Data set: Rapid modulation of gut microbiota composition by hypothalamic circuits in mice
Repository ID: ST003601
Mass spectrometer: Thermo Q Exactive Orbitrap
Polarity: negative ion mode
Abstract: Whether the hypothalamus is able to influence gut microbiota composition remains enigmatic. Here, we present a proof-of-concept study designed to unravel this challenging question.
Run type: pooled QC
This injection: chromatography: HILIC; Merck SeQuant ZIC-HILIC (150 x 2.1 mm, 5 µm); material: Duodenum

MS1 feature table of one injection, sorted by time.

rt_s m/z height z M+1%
1939 156.0320 2.1e4 - -
1939 164.9448 2.0e4 - -
1942 173.0829 2.4e4 - -
1942 62.9925 2.3e4 - -
1945 150.0018 5.0e4 - -
1945 130.0422 3.3e4 - -
1945 99.0095 3.1e4 - -
1945 130.0521 2.9e4 - -
1945 193.8161 2.7e4 - -
1945 331.9189 2.4e4 - -
1945 276.9705 2.4e4 - -
1945 189.0418 2.3e4 - -
1945 119.0361 2.1e4 - -
1948 82.9723 4.0e5 - -
1948 229.9375 2.7e4 - -
1948 177.0425 2.5e4 - -
1948 155.8753 2.2e4 - -
1952 182.9827 3.7e5 - -
1952 187.0623 3.1e4 - -
1952 194.9068 2.7e4 - -
1952 142.0158 2.0e4 - -
1955 90.9808 1.6e5 - -
1955 112.9823 6.6e4 - -
1955 204.9324 2.7e4 - -
1955 294.9823 2.3e4 - -
1958 183.0316 2.1e4 - -
1965 140.9873 8.7e4 - -
